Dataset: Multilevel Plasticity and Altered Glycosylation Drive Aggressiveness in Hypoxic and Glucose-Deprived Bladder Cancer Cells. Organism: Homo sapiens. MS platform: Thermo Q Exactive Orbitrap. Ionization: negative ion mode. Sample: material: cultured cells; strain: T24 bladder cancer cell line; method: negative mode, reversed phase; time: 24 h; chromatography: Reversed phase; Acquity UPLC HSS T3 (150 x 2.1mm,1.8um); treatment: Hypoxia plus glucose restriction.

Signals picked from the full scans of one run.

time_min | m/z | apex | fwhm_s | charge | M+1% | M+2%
10.44 | 365.2269 | 2.0e5 | 5 | - | - | -
10.44 | 134.8992 | 1.2e5 | 59 | - | - | -
10.44 | 134.8895 | 1.2e5 | 16 | - | - | -
10.44 | 299.1984 | 1.1e5 | 72 | - | - | -
10.44 | 218.1035 | 6.1e4 | 95 | - | - | -
10.44 | 362.1945 | 5.7e4 | 44 | - | - | -
10.44 | 125.8992 | 5.6e4 | 9 | - | - | -
10.44 | 499.9490 | 5.5e4 | 35 | - | - | -
10.44 | 294.9831 | 5.4e4 | 224 | - | - | -
10.44 | 501.9461 | 4.5e4 | 31 | - | - | -
10.44 | 203.0560 | 4.3e4 | 87 | - | - | -
10.44 | 154.0140 | 3.3e4 | 70 | - | - | -
10.46 | 139.0063 | 4.3e5 | 16 | - | - | -
10.46 | 134.8982 | 8.6e4 | 38 | - | - | -
10.46 | 134.8772 | 4.8e4 | 17 | - | - | -
10.48 | 535.9070 | 4.8e4 | 31 | - | - | -
10.48 | 180.9811 | 3.0e4 | 31 | - | - | -
10.50 | 241.2177 | 4.0e5 | 7 | - | - | -
10.50 | 112.9981 | 1.2e5 | 17 | - | - | -
10.50 | 134.8532 | 4.1e4 | 7 | - | - | -
10.50 | 183.0148 | 3.0e4 | 17 | - | - | -
10.52 | 125.8991 | 5.8e4 | 9 | - | - | -
10.52 | 533.9098 | 3.3e4 | 28 | - | - | -
10.52 | 537.9039 | 2.7e4 | 17 | - | - | -
10.55 | 197.0042 | 1.6e5 | 47 | - | - | -
10.55 | 133.0513 | 6.2e4 | 120 | - | - | -
10.55 | 347.0132 | 6.2e4 | 9 | - | - | -
10.55 | 285.2443 | 5.5e4 | 20 | - | - | -
10.55 | 179.9885 | 3.2e4 | 12 | - | - | -
10.55 | 513.9644 | 3.2e4 | 19 | - | - | -
10.55 | 116.9345 | 2.9e4 | 7 | - | - | -
10.55 | 547.9252 | 2.8e4 | 7 | - | - | -
10.55 | 549.9231 | 2.6e4 | 17 | - | - | -
10.57 | 199.0136 | 6.0e4 | 185 | - | - | -
10.57 | 515.9613 | 3.5e4 | 12 | - | - | -
10.59 | 268.0060 | 4.9e4 | 38 | - | - | -
10.59 | 293.1366 | 3.6e4 | 8 | - | - | -
10.64 | 401.2920 | 2.4e5 | 5 | - | - | -
10.64 | 252.9946 | 3.3e4 | 13 | - | - | -
10.66 | 395.3906 | 8.4e4 | 31 | - | - | -
10.66 | 248.0157 | 6.3e4 | 145 | - | - | -
10.66 | 297.9857 | 5.3e4 | 43 | - | - | -
10.66 | 172.0248 | 4.3e4 | 70 | - | - | -
10.68 | 84.0080 | 3.9e4 | 44 | - | - | -
10.70 | 148.0256 | 3.3e4 | 20 | - | - | -
10.70 | 188.9353 | 3.3e4 | 11 | - | - | -
10.73 | 761.5561 | 4.3e5 | 11 | 1 | 43 | 13
10.73 | 248.9685 | 5.6e4 | 7 | - | - | -
10.73 | 744.5656 | 5.4e4 | 9 | - | - | -
10.73 | 146.9711 | 4.1e4 | 20 | - | - | -
10.73 | 199.0488 | 3.2e4 | 27 | - | - | -
10.73 | 221.8749 | 3.1e4 | 23 | - | - | -
10.73 | 185.0327 | 3.0e4 | 9 | - | - | -
10.73 | 97.9303 | 2.7e4 | 8 | - | - | -
10.75 | 242.1766 | 1.7e5 | 5 | - | - | -
10.75 | 734.5372 | 1.6e5 | 11 | 1 | 34 | 34
10.75 | 176.8169 | 3.5e4 | 35 | - | - | -
10.75 | 117.9241 | 3.3e4 | 16 | - | - | -
10.77 | 112.9813 | 9.3e4 | 32 | - | - | -
10.77 | 125.8993 | 9.0e4 | 19 | - | - | -
10.77 | 146.9591 | 4.8e4 | 15 | - | - | -
10.77 | 112.9718 | 4.6e4 | 39 | - | - | -
10.77 | 224.8037 | 2.9e4 | 19 | - | - | -
10.81 | 579.3429 | 4.1e5 | 5 | 1 | 36 | -
10.81 | 145.9948 | 9.3e4 | 28 | - | - | -
10.81 | 279.1643 | 3.1e4 | 7 | - | - | -
10.84 | 378.9856 | 4.4e4 | 27 | - | - | -
10.86 | 301.0947 | 5.5e4 | 9 | - | - | -
10.86 | 223.7985 | 4.4e4 | 41 | - | - | -
10.86 | 124.0336 | 4.1e4 | 44 | - | - | -
10.88 | 112.9981 | 2.0e5 | 23 | - | - | -
10.88 | 116.9305 | 7.3e4 | 20 | - | - | -
10.88 | 350.1266 | 5.8e4 | 11 | - | - | -
10.88 | 146.9709 | 4.6e4 | 17 | - | - | -
10.88 | 299.1498 | 3.4e4 | 8 | - | - | -
10.88 | 101.0009 | 3.3e4 | 28 | - | - | -
10.88 | 141.9287 | 3.2e4 | 27 | - | - | -
10.88 | 116.9231 | 3.0e4 | 13 | - | - | -
10.90 | 142.9232 | 5.4e5 | 25 | - | - | -
10.90 | 242.1766 | 2.3e5 | 7 | - | - | -
10.90 | 146.0053 | 1.0e5 | 28 | - | - | -
10.90 | 118.9319 | 6.3e4 | 54 | - | - | -
10.90 | 160.8678 | 4.0e4 | 12 | - | - | -
10.90 | 180.8128 | 3.4e4 | 16 | - | - | -
10.90 | 101.9227 | 2.9e4 | 16 | - | - | -
10.93 | 246.9882 | 1.3e5 | 77 | - | - | -
10.93 | 133.0148 | 7.2e4 | 11 | - | - | -
10.93 | 146.9589 | 5.7e4 | 30 | - | - | -
10.93 | 247.9891 | 5.0e4 | 54 | - | - | -
10.93 | 199.8496 | 3.1e4 | 9 | - | - | -
10.95 | 112.9903 | 1.1e5 | 34 | - | - | -
10.95 | 178.8149 | 6.0e4 | 50 | - | - | -
10.95 | 357.9791 | 4.6e4 | 35 | - | - | -
10.95 | 161.8843 | 3.7e4 | 124 | - | - | -
10.95 | 221.8007 | 3.6e4 | 31 | - | - | -
10.95 | 181.0536 | 3.4e4 | 8 | - | - | -
10.95 | 867.5525 | 2.7e4 | 13 | - | - | -
10.97 | 125.8992 | 1.0e5 | 7 | - | - | -
10.97 | 146.9867 | 3.4e4 | 18 | - | - | -
10.97 | 167.9029 | 3.4e4 | 23 | - | - | -
